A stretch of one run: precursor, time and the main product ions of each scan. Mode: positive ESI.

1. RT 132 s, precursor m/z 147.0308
intense: 123.9644, 124.0149
moderate: 64.9276, 84.9596, 88.9526, 97.0076, 122.0193, 142.0252
faint: 102.9705, 120.0237, 123.0228, 147.0307

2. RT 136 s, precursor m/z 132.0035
intense: 72.9373, 99.0032, 122.0192
moderate: 86.0965, 90.9477, 97.0076, 113.9636, 125.9615
faint: 107.9505, 108.9584

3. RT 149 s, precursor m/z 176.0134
intense: 106.9918, 125.0025, 128.9507
moderate: 97.0077, 135.9458, 146.9613, 153.9555, 158.0029
faint: 55.9349, 88.9685, 114.9713, 125.9617, 176.0136

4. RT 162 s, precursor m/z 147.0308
intense: 123.9643, 124.0149
moderate: 88.9527, 97.0074, 120.0237, 122.0194, 123.0226, 142.0252, 147.0313
faint: 64.9276, 84.9597

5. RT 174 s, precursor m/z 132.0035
intense: 72.9373, 99.0032, 122.0192
moderate: 86.0965, 90.9476, 97.0075, 113.9637, 125.9610
faint: 88.0044, 107.9505, 108.9583

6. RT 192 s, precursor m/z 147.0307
intense: 123.9643, 124.0149
moderate: 64.9277, 84.9597, 88.9526, 97.0076, 122.0192, 142.0257
faint: 120.0236, 123.0232

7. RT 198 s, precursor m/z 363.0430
intense: 208.0393, 335.0481, 353.0588, 363.0433
moderate: 198.0550, 226.0500, 317.0395, 354.0631
faint: 84.9600, 180.0447

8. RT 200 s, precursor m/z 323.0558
intense: 323.0550
moderate: 91.9291, 103.1073, 208.1270
faint: 56.9324

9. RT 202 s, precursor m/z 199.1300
intense: 74.0966, 125.0025, 128.9506, 181.1154, 199.1301
moderate: 88.9686, 106.9918, 135.9452, 146.9615, 158.0031, 158.9614, 169.0789, 176.0128, 176.9813

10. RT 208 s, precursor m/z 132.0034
intense: 72.9373, 99.0032, 113.9635, 122.0191
moderate: 86.0964, 88.0042, 88.0231, 90.9476, 97.0078
faint: 87.0037, 97.0282, 108.9584, 125.9610

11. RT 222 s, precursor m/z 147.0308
intense: 123.9643, 124.0149
moderate: 64.9276, 84.9594, 88.9527, 97.0076, 105.9539, 122.0192, 142.0253

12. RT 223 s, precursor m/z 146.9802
intense: 123.9643, 124.0148
moderate: 64.9276, 84.9599, 88.9527, 97.0074, 105.9535, 122.0190, 123.0228, 142.0254

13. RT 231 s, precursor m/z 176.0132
intense: 97.0076, 106.9920, 125.0025, 146.9613
moderate: 128.9504, 158.0027, 176.0138
faint: 74.9833, 92.9286, 92.9494, 118.0861

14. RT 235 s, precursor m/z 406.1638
intense: 182.0561, 210.0874, 406.1643
faint: 255.0655

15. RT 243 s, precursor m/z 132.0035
intense: 99.0032, 122.0191
moderate: 72.9373, 86.0965, 88.0042, 88.0231, 90.9474, 97.0081, 113.9637, 125.9610
faint: 79.0180, 97.0285, 98.0073, 115.9640

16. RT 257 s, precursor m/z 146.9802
intense: 123.9642, 124.0148
moderate: 64.9276, 84.9596, 88.9525, 97.0074, 105.9536, 122.0192, 123.0227, 142.0255, 146.9799

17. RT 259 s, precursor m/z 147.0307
intense: 123.9642, 124.0148
moderate: 64.9275, 84.9598, 88.9527, 97.0076, 105.9536, 122.0193, 142.0254
faint: 106.9633

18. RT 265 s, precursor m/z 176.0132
intense: 106.9918, 125.0024
moderate: 97.0074, 128.9510, 146.9612, 158.0032, 159.8109, 176.0135

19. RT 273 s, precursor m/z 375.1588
intense: 148.0505, 176.0817, 375.1588
moderate: 148.0869, 177.0857

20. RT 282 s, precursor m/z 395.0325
intense: 367.0382, 385.0489
moderate: 349.0271, 368.0402, 370.0254, 386.0508

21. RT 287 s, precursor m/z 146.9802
intense: 123.9642, 124.0148
moderate: 64.9276, 84.9597, 97.0073, 105.9540, 122.0193, 129.0698, 142.0252
faint: 88.9524

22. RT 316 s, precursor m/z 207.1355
intense: 84.9597, 143.9967
moderate: 102.9701, 120.9807, 125.9862, 149.0596, 162.0076, 165.1136, 184.9690

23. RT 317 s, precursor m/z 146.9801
intense: 123.9642
moderate: 64.9275, 84.9596, 105.9537, 124.0148, 142.0253
faint: 122.0192, 146.9802

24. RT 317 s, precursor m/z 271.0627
intense: 84.9596, 192.9104, 271.0631
moderate: 210.9208, 220.9061, 248.8996, 266.9106
faint: 102.9700, 127.9435, 140.0263, 174.9005, 208.0992, 238.9159, 243.0681

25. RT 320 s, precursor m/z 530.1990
intense: 172.9426, 190.9531, 425.1302, 443.1411
moderate: 154.9325, 195.9581, 213.9690, 327.1631, 345.1746, 407.1224, 444.1443
faint: 363.1843

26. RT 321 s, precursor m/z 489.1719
intense: 190.9535, 443.1397
moderate: 172.9429, 213.9689, 327.1633, 345.1741, 425.1306

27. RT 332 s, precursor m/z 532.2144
intense: 172.9426, 190.9534, 195.9587, 213.9691, 445.1568
moderate: 154.9315, 197.9621, 199.1902, 258.2284, 289.3065, 427.1454, 446.1602, 453.2831, 486.1818

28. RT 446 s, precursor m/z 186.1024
intense: 84.9597, 118.9670, 119.9752, 186.1025
moderate: 55.9349, 88.0215, 102.9702, 116.9514, 116.9720, 116.9967, 117.9795, 135.0077, 162.0074, 163.0031

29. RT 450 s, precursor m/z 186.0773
intense: 84.9598, 102.9701, 118.9675, 119.9753, 186.0779
moderate: 88.0217, 116.9713, 116.9969, 117.9796, 120.9809, 135.0075, 162.0074, 163.0029, 163.9397

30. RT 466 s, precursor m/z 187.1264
intense: 88.0217, 116.9515, 118.9674, 119.9750, 134.9624, 187.1236
moderate: 55.9350, 84.9599, 105.9347, 117.9595, 123.9452, 128.9512, 163.9407, 163.9655

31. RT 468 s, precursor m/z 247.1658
intense: 124.0870

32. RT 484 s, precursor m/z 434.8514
intense: 90.9766, 220.9345
moderate: 184.0722, 288.9214
faint: 59.9911, 99.0757

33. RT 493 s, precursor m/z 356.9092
intense: 90.9766, 220.9343
moderate: 288.9207
faint: 80.9480, 158.9644

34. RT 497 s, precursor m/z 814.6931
intense: 184.0732
moderate: 86.0964, 185.0771
faint: 124.9997

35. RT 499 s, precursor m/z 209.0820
intense: 84.9597, 143.9968, 209.0825
moderate: 102.9701, 120.9811, 125.9859, 149.0594

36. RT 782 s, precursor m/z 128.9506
intense: 86.0064, 111.9683
moderate: 88.9525, 95.0116, 106.9630
faint: 77.0012, 85.0398, 86.9557, 87.0553, 87.0918, 95.0307, 97.0077, 124.9737

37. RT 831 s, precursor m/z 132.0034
intense: 72.9373, 86.0964, 90.9476, 99.0031, 113.9636, 122.0191
moderate: 62.9295, 71.9295, 88.0042, 97.0076, 107.9503, 108.9582, 125.9609
faint: 89.0021

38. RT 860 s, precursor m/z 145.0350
intense: 84.9597, 102.9702, 121.9660, 122.0191
moderate: 62.9294, 97.0076, 103.9554, 120.9807
faint: 56.9651, 135.0079

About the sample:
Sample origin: Homo sapiens
MS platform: Q Exactive
Method: Kinetex 2.6 um C18
Extract: 80% ethanol
Dose: dilution factor 5
Material: serum (NIST SRM 1950)
Data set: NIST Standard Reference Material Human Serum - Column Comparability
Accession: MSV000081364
